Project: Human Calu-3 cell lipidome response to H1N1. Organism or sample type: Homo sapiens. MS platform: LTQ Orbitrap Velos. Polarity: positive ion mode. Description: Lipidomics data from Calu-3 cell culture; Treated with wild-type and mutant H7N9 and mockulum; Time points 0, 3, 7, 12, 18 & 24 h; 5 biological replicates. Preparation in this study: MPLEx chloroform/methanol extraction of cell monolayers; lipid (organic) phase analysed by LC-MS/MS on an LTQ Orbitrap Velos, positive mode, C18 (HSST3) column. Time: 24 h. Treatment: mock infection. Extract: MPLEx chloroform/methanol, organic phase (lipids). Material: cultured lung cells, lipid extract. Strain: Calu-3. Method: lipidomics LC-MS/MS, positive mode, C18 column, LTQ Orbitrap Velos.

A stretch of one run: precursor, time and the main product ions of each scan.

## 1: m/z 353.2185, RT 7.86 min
162.056   94
244.111   26
322.246   6
335.164   100
336.239   5

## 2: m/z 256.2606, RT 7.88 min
135.944   7
161.189   7
187.089   7
195.072   5
197.023   8
203.145   5
210.007   7
214.966   20
215.857   12
220.013   12
221.190   17
238.179   88
239.131   100
240.061   19

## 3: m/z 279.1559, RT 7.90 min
148.993   13
166.986   12
203.151   6
205.019   100
233.254   5
236.008   4
237.106   8
243.245   14
261.143   56

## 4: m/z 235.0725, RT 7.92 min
105.068   7
121.157   5
123.123   5
148.980   5
151.125   8
161.061   10
165.187   5
175.093   15
175.925   8
189.189   13
191.131   6
193.111   100
207.134   13
217.176   84

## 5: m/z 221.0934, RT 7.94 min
105.086   6
138.161   6
151.031   12
161.181   7
163.194   7
165.150   15
177.116   14
179.125   20
179.927   20
185.140   10
193.173   20
203.062   100
204.000   8
218.088   6

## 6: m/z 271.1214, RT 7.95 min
100.075   4
181.030   1
183.033   1
201.044   2
213.908   1
229.920   1
230.925   2
231.919   11
240.229   1
241.914   3
253.154   1
271.121   100

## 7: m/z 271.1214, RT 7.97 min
123.089   4
191.168   9
197.235   5
211.117   17
212.830   8
217.125   5
225.120   7
229.084   10
230.135   6
236.168   7
240.142   13
243.266   13
253.158   100
254.158   11

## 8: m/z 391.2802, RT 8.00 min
113.063   26
148.947   82
166.916   19
261.069   22
279.099   100

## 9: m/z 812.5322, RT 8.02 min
208.015   71
454.335   4
605.663   100
627.546   77
714.562   47
725.549   84
794.627   12

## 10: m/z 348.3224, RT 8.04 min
91.084   9
226.222   6
228.196   17
236.943   7
253.123   10
256.315   44
257.255   16
290.145   8
304.050   21
305.042   8
312.281   7
320.237   11
330.223   28
331.221   100

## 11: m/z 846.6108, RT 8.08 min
339.272   4
562.295   5
564.374   16
605.863   6
660.995   6
661.728   100
748.733   6
759.757   9
828.545   18
829.585   5

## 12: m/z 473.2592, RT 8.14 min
355.820   32
361.201   28
387.966   23
407.032   24
412.965   52
414.168   29
415.219   29
417.366   34
427.221   34
441.202   25
443.352   37
445.826   48
455.226   100
456.238   35

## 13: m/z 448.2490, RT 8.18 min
113.069   24
301.177   17
359.053   8
430.353   13
431.189   100

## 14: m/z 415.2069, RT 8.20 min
118.995   100
127.017   8
133.084   5
277.144   7
279.099   8
295.142   32
355.201   4
397.194   12

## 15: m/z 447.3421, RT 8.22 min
99.138   27
141.098   100
149.004   12
289.240   94
307.208   70
329.033   11
361.880   18
387.090   21
389.159   22
403.024   11
429.187   67
430.175   30
431.200   79
438.829   14

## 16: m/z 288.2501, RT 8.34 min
106.085   100
177.065   4
178.069   17
227.197   36

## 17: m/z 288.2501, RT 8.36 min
106.064   100
227.218   38
229.109   4
270.323   23
271.251   13

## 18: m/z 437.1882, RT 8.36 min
98.983   12
210.947   2
212.944   2
303.117   1
437.188   100

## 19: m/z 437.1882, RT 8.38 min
211.077   6
212.893   10
279.240   6
303.222   9
322.866   89
324.073   11
324.953   100
326.905   10
377.010   25
391.341   6
409.262   6
419.365   28
420.445   6
428.373   12

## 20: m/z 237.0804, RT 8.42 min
116.967   60
134.977   9
191.083   12
195.033   100
209.093   10
219.077   6

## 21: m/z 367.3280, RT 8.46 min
307.177   5
308.992   62
335.070   25
340.048   29
349.246   100
350.228   17

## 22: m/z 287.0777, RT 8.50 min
171.116   6
172.969   4
177.061   100
199.036   6
217.201   4
224.986   7
243.077   7
259.184   11
269.261   35
270.266   5

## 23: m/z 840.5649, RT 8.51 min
110.020   5
120.965   18
207.995   100
633.573   23
655.555   15

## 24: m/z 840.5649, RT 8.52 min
207.954   14
633.569   15
655.587   100
742.677   7
753.603   13
796.999   5
822.131   5
823.191   5

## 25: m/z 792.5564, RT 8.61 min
605.557   5
606.625   21
607.609   100
635.203   6
651.823   7
694.645   8
705.486   13
708.135   4
774.481   12
775.655   14
784.943   5

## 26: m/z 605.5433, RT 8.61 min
95.084   61
97.100   34
107.084   9
109.100   47
111.116   20
121.100   30
123.115   21
135.115   28
137.131   8
149.130   14
247.239   10
265.249   24
267.264   8
605.542   100

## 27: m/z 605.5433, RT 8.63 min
265.314   85
267.227   39
281.273   22
494.332   29
520.520   42
545.381   33
546.185   36
547.287   58
549.736   27
562.111   30
570.390   55
587.338   100
588.340   67
596.827   23

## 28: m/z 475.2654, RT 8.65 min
281.229   22
304.360   18
357.008   20
362.729   27
412.000   20
415.030   22
416.879   17
417.513   33
418.129   19
431.017   16
433.230   22
457.282   100
458.103   39
466.968   16

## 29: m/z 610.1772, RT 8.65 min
149.043   24
221.082   36
239.092   12
266.995   9
281.048   20
285.006   32
299.058   18
344.972   5
355.066   100
400.980   14
415.032   11
418.989   7

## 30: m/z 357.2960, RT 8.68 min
105.032   9
115.038   50
227.923   12
267.965   32
315.145   5
316.855   100
317.855   4
326.850   25
